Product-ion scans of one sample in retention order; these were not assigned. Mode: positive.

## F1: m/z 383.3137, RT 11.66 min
383.3165	1.00
356.4090	0.03
324.3255	0.04
170.8573	0.04
120.0900	0.02

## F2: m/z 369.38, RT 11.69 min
369.3842	0.61
324.3264	1.00
86.0966	0.02

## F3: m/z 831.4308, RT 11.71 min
831.4299	1.00
803.2621	0.02
763.4901	0.08
603.2216	0.33
555.2214	0.27
420.6575	0.02
330.0381	0.02
329.0280	0.20
321.1808	0.03
288.9971	0.03
273.1823	0.03
270.9849	0.14
198.9653	0.02
178.8642	0.02
143.1264	0.02

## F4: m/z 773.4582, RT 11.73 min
773.4584	1.00
737.4828	0.65
509.2747	0.08
508.5293	0.05
469.2775	0.11
234.9963	0.06
185.0219	0.05

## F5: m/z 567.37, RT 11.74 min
567.3661	0.47
468.0462	0.05
429.3169	0.15
384.2878	0.04
376.0225	0.04
327.1602	0.09
277.1773	0.62
227.9544	0.04
226.9517	1.00
158.9648	0.56
117.9062	0.04
95.9970	0.04
90.9768	0.56
79.0246	0.04

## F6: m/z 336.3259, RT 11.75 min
336.3255	0.43
319.2999	1.00
301.2885	0.46
226.9518	0.13
161.1330	0.20
158.9642	0.30
149.1327	0.17
147.1171	0.18
137.1325	0.21
135.1169	0.37
133.1011	0.23
128.1072	0.15
123.1170	0.37
121.1013	0.33
119.0856	0.18
114.0914	0.16
111.1170	0.18
109.1013	0.73
107.0856	0.22
100.0759	0.14
97.1014	0.55
95.0856	1.00
93.0702	0.19
91.0544	0.13
90.9767	0.38
83.0857	0.55
81.0701	0.89
79.0545	0.13

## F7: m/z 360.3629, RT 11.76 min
360.3632	1.00
268.3000	0.23
119.0859	0.02
91.0543	0.38

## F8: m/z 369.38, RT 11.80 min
369.3841	0.68
324.3263	1.00

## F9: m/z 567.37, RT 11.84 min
371.1612	0.04
358.4182	0.04
335.3627	0.04
327.1606	0.05
297.1215	0.03
277.1770	0.40
226.9519	1.00
158.9642	0.47
90.9767	0.40

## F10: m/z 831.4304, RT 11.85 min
831.4282	1.00
676.6005	0.02
654.4709	0.02
638.8346	0.02
603.2204	0.30
555.2221	0.23
385.9719	0.02
329.0282	0.18
321.1787	0.04
270.9852	0.08
119.9244	0.02

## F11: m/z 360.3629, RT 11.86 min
360.3634	1.00
268.3000	0.24
119.0857	0.03
91.0544	0.36

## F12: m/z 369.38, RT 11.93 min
369.3842	0.62
324.3263	1.00
86.0967	0.02

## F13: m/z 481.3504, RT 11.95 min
481.3487	0.96
449.3035	0.05
413.1947	1.00
372.1661	0.13
207.8159	0.03
145.1036	0.03

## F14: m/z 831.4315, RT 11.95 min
831.4260	1.00
795.5184	0.02
671.6922	0.03
603.2192	0.26
555.2217	0.29
329.0279	0.20
321.1801	0.04
288.9940	0.02
270.9853	0.13
267.3017	0.02
228.2686	0.02
178.0130	0.02
139.8414	0.02
124.8363	0.02
122.0209	0.02

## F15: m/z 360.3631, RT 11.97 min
360.3633	1.00
268.3001	0.23
119.0857	0.04
91.0544	0.36

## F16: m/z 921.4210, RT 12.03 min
921.4170	1.00
793.5110	0.14
763.5014	0.36
723.4307	0.06
567.3159	0.16
509.2685	0.08
503.1792	0.04
495.2936	0.58
449.1165	0.04
371.1690	0.16
364.0263	0.04
311.2570	0.05
243.0841	0.07
241.9767	0.03
192.0554	0.03
185.0413	0.06
150.8238	0.03
97.0284	0.04
85.0286	0.05

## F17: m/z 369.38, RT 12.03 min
369.3841	0.66
324.3262	1.00

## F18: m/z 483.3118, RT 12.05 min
483.3110	0.76
397.2754	0.65
347.2925	0.08
159.0089	1.00
109.0262	0.03

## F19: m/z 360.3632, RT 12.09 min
360.3633	1.00
268.3000	0.24
119.0858	0.04
91.0544	0.38

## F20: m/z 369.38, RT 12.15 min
369.3843	0.57
324.3263	1.00
86.0966	0.02

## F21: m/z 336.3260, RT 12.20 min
336.3267	0.34
319.2997	0.69
301.2886	0.52
226.9524	0.11
175.1482	0.17
161.1325	0.20
158.9646	0.15
149.1328	0.18
147.1169	0.19
137.1324	0.14
135.1169	0.23
133.1014	0.23
123.1169	0.32
121.1013	0.33
119.0857	0.15
114.0916	0.14
111.1170	0.13
109.1013	0.66
107.0857	0.19
105.0700	0.15
100.0757	0.14
97.1013	0.46
97.0651	0.12
95.0857	1.00
93.0701	0.24
90.9768	0.28
83.0857	0.53
81.0701	0.83

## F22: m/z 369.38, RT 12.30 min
369.3842	0.65
324.3262	1.00

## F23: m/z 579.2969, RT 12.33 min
579.2979	1.00
564.2740	0.86
547.2712	0.03
536.2750	0.06
521.2545	0.02
511.3206	0.03
508.2842	0.03
504.2490	0.02
477.2303	0.09
476.2231	0.06
475.2130	0.03
463.2144	0.02
422.2478	0.09
421.2377	0.14
407.2231	0.10
385.1798	0.02

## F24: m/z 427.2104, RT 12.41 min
427.2106	1.00
386.1826	0.13
347.2538	0.01
260.8083	0.01
142.9387	0.13
110.0354	0.01
90.9766	0.01
89.1087	0.01
83.0855	0.01

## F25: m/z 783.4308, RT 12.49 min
783.4313	1.00
555.2222	0.52
555.1387	0.02
443.3145	0.02
329.0284	0.12
303.3634	0.02
297.9323	0.01
288.9978	0.02
273.1798	0.03
270.9863	0.07
198.9657	0.02

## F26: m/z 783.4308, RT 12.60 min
783.4301	1.00
747.4999	0.03
561.0530	0.02
555.2217	0.58
490.6977	0.02
329.0276	0.17
288.9984	0.02
273.1814	0.06
270.9850	0.13
212.9799	0.02
198.9650	0.02

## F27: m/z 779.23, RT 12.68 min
432.0852	0.11
431.0874	0.06
374.0868	0.05
373.0963	0.06
372.1039	0.05
371.1013	0.11
362.0284	0.18
361.0272	0.25
360.0290	0.22
359.0287	0.23
358.0709	0.20
357.0691	0.26
356.0719	0.34
355.0721	0.28
302.0609	0.16
301.0598	0.32
300.0612	0.32
299.0604	0.39
288.0069	0.06
287.0080	0.16
286.0104	0.17
285.0102	0.25
225.0432	0.15
224.0659	0.10
223.0638	0.18
167.0555	0.28
149.0450	0.06
91.0575	1.00

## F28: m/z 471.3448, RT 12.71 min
471.3441	1.00
465.3551	0.04
439.3198	0.45
90.9774	0.03

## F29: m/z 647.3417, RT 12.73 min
647.3436	1.00
560.4310	0.01
527.4659	0.01
527.3926	0.16
407.2529	0.01
265.1033	0.01
239.9366	0.01
239.0867	0.01
128.0320	0.01

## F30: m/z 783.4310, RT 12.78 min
783.4311	1.00
674.2200	0.02
555.2227	0.44
461.9499	0.01
355.1518	0.01
329.0273	0.11
288.9973	0.01
273.1801	0.03
270.9854	0.08
228.9732	0.01
163.8422	0.01
150.8725	0.01
145.1618	0.01
134.1580	0.01

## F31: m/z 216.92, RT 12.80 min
90.9768	0.27
80.9481	1.00

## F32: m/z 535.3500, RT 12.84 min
535.3516	0.07
499.3764	1.00
467.3488	0.30
399.1957	0.03
321.2244	0.03

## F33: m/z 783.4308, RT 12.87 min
783.4301	1.00
555.2212	0.57
462.8680	0.02
338.3088	0.02
329.0278	0.16
299.7032	0.01
288.9996	0.04
273.1803	0.07
270.9855	0.10
179.1111	0.01
98.8837	0.01

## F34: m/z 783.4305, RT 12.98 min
783.4321	1.00
647.4492	0.02
555.2218	0.46
346.3444	0.01
329.0284	0.13
288.9978	0.02
286.9785	0.01
273.1807	0.05
270.9856	0.11
171.0560	0.01
168.9545	0.01
151.9185	0.01

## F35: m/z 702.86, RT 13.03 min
430.9151	0.05
362.9268	0.19
294.9391	0.06
226.9520	1.00
158.9643	0.53
90.9768	0.42

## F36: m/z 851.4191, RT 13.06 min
783.4317	1.00
555.2217	0.51
329.0277	0.10
273.1806	0.04
270.9855	0.09

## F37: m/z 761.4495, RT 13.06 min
666.3751	0.02
551.2474	0.11
535.4339	1.00
325.2353	0.18
226.9526	0.09
216.9234	0.07
164.9212	0.04
158.9647	0.10
90.9768	0.09

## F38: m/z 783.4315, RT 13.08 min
783.4330	1.00
771.9366	0.01
766.3237	0.01
749.9344	0.01
720.4818	0.01
615.6357	0.01
555.2221	0.37
362.9260	0.01
329.0285	0.09
306.8936	0.02
288.9986	0.01
273.1810	0.02
270.9851	0.07
268.9803	0.01
235.9091	0.01
226.9511	0.06
158.9649	0.04
130.1588	0.01
118.8532	0.01
91.9316	0.01
90.9769	0.05

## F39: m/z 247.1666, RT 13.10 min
241.9291	0.05
229.9311	0.02
223.9629	0.05
223.9206	0.45
211.9199	0.07
207.9698	0.03
200.9665	0.14
198.9641	0.03
197.9405	0.05
185.9405	0.09
183.9249	0.24
182.9560	0.17
179.9301	0.04
169.9458	0.07
165.1135	0.02
148.0872	0.04
124.0872	1.00
84.9599	0.04

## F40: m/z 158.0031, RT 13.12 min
158.0029	0.02
148.0185	0.02
130.0078	0.02
125.0025	1.00
106.9919	0.66
97.0076	0.45
78.9972	0.18

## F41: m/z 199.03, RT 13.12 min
188.9730	0.03
176.0134	0.21
158.0029	0.51
148.0185	0.03
130.0077	0.03
125.0024	1.00
106.9919	0.59
97.0076	0.20
78.9972	0.07

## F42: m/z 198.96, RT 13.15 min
188.9729	0.04
176.0133	0.20
158.0028	0.49
148.0184	0.03
130.0077	0.03
125.0024	1.00
106.9919	0.55
97.0076	0.21
78.9971	0.06

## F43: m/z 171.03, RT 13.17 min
148.0185	1.00
130.0079	0.60
120.0236	0.52
102.0130	0.04
97.0076	0.82
78.9972	0.12

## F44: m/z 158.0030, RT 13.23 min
158.0029	0.02
125.0025	1.00
106.9919	0.66
97.0076	0.45
78.9972	0.18

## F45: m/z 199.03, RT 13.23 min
188.9730	0.03
176.0134	0.24
158.0029	0.50
148.0185	0.03
130.0077	0.02
125.0024	1.00
106.9919	0.52
97.0076	0.20
78.9971	0.05

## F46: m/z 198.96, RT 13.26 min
188.9730	0.04
176.0134	0.22
158.0029	0.45
148.0185	0.03
130.0078	0.02
125.0025	1.00
106.9919	0.49
97.0076	0.21
78.9972	0.05

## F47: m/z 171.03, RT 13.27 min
148.0186	1.00
130.0080	0.61
120.0236	0.49
102.0130	0.04
97.0077	0.79
78.9972	0.12

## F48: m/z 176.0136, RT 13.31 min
176.0135	0.15
166.0291	0.06
158.0030	0.23
148.0185	0.08
130.0079	0.03
125.0025	1.00
106.9919	0.40
97.0076	0.27
78.9972	0.05

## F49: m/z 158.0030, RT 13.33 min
158.0029	0.02
125.0025	1.00
106.9919	0.60
97.0076	0.43
78.9972	0.15

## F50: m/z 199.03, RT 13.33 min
188.9729	0.04
176.0134	0.23
158.0029	0.44
148.0184	0.03
130.0077	0.02
125.0024	1.00
106.9919	0.46
97.0076	0.19
78.9971	0.04

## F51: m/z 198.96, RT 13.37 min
188.9730	0.05
176.0134	0.24
158.0030	0.42
148.0185	0.03
130.0078	0.02
125.0025	1.00
106.9919	0.44
97.0076	0.20
78.9972	0.04

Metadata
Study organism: Pseudonitzschia
Instrument: Q-Exactive
Extract: unfiltered
Material: coastal seawater dissolved organic matter
Setting: coastal seawater site
Title: Pseudonitzschia Metabolomes
